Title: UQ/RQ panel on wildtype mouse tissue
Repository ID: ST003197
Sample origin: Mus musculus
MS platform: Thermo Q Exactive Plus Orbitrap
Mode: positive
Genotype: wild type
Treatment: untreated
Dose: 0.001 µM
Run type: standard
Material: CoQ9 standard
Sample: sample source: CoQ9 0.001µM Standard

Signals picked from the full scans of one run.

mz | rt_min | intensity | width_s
652.5 | 0.02 | 9.1e3 | 2
603.5 | 0.05 | 1.9e4 | 1
625.5 | 0.05 | 1.8e4 | 2
813.7 | 0.06 | 5.2e4 | 12
604.5 | 0.06 | 9.6e3 | 2
909.5 | 0.06 | 3.6e4 | 2
625.5 | 0.06 | 1.7e4 | 1
652.5 | 0.07 | 1.1e4 | 2
602.5 | 0.07 | 1.1e4 | 22
603.5 | 0.08 | 2.0e4 | 2
605.5 | 0.08 | 1.2e4 | 3
625.5 | 0.09 | 2.0e4 | 1
625.5 | 0.10 | 1.9e4 | 1
605.5 | 0.10 | 1.0e4 | 1
600.5 | 0.11 | 9.3e3 | 7
603.5 | 0.11 | 2.2e4 | 1
817.7 | 0.11 | 9.6e3 | 2
625.5 | 0.13 | 1.6e4 | 2
909.5 | 0.14 | 3.8e4 | 5
625.5 | 0.14 | 1.9e4 | 1
603.5 | 0.15 | 2.2e4 | 2
625.5 | 0.16 | 1.6e4 | 1
605.5 | 0.16 | 1.0e4 | 1
817.7 | 0.18 | 9.7e3 | 2
603.5 | 0.18 | 2.3e4 | 2
909.5 | 0.19 | 3.7e4 | 2
626.5 | 0.19 | 1.0e4 | 14
625.5 | 0.20 | 1.8e4 | 1
605.5 | 0.21 | 1.1e4 | 3
603.5 | 0.22 | 2.1e4 | 3
651.5 | 0.22 | 1.7e4 | 6
641.4 | 0.22 | 1.2e4 | 1
909.5 | 0.23 | 3.9e4 | 3
605.5 | 0.23 | 1.1e4 | 1
652.5 | 0.24 | 1.1e4 | 9
813.7 | 0.24 | 5.3e4 | 5
774.6 | 0.25 | 1.9e4 | 4
909.5 | 0.26 | 3.8e4 | 1
605.5 | 0.26 | 1.1e4 | 2
905.6 | 0.26 | 5.9e4 | 5
603.5 | 0.26 | 2.2e4 | 3
817.6 | 0.26 | 9.2e3 | 1
605.5 | 0.27 | 1.1e4 | 1
817.7 | 0.28 | 9.8e3 | 2
625.5 | 0.28 | 2.0e4 | 3
605.5 | 0.28 | 1.1e4 | 2
626.5 | 0.30 | 9.9e3 | 9
601.5 | 0.30 | 2.2e4 | 10
651.5 | 0.31 | 1.7e4 | 11
625.5 | 0.31 | 1.7e4 | 1
909.5 | 0.31 | 3.5e4 | 1
604.5 | 0.31 | 9.5e3 | 4
816.7 | 0.32 | 3.1e4 | 9
625.5 | 0.34 | 1.8e4 | 2
762.6 | 0.35 | 6.8e4 | 2
909.5 | 0.35 | 3.8e4 | 3
601.5 | 0.35 | 1.9e4 | 2
816.7 | 0.36 | 3.0e4 | 2
605.5 | 0.36 | 1.0e4 | 2
629.5 | 0.36 | 4.5e4 | 2
909.5 | 0.36 | 3.4e4 | 1
625.5 | 0.37 | 1.8e4 | 1
601.5 | 0.37 | 2.0e4 | 4
629.5 | 0.37 | 4.5e4 | 2
603.5 | 0.37 | 2.2e4 | 4
817.7 | 0.38 | 1.0e4 | 4
659.7 | 0.38 | 9.1e3 | 1
735.6 | 0.38 | 1.8e4 | 1
630.5 | 0.39 | 1.8e4 | 1
604.5 | 0.39 | 9.1e3 | 3
620.4 | 0.39 | 1.3e4 | 2
838.6 | 0.39 | 1.2e4 | 2
605.5 | 0.39 | 1.1e4 | 1
629.2 | 0.40 | 9.2e3 | 2
625.5 | 0.40 | 1.6e4 | 1
817.6 | 0.41 | 1.0e4 | 5
813.7 | 0.42 | 4.7e4 | 1
625.5 | 0.42 | 1.9e4 | 2
602.5 | 0.43 | 1.0e4 | 5
626.5 | 0.43 | 1.0e4 | 1
909.5 | 0.43 | 4.6e4 | 7
813.7 | 0.44 | 6.5e4 | 2
601.5 | 0.44 | 2.3e4 | 2
625.5 | 0.46 | 2.6e4 | 5
603.5 | 0.46 | 2.5e4 | 3
651.5 | 0.46 | 2.3e4 | 1
720.6 | 0.46 | 1.3e4 | 3
907.6 | 0.46 | 1.2e4 | 9
612.2 | 0.46 | 1.0e4 | 3
732.6 | 0.46 | 1.8e4 | 5
807.6 | 0.47 | 2.9e4 | 5
735.6 | 0.47 | 2.8e4 | 5
838.6 | 0.47 | 2.1e4 | 2
840.5 | 0.47 | 1.7e4 | 4
792.6 | 0.47 | 1.1e4 | 8
730.6 | 0.47 | 1.1e4 | 1
833.6 | 0.47 | 1.1e4 | 3
824.6 | 0.47 | 1.0e4 | 4
600.5 | 0.47 | 1.0e4 | 9
701.4 | 0.47 | 9.9e3 | 3
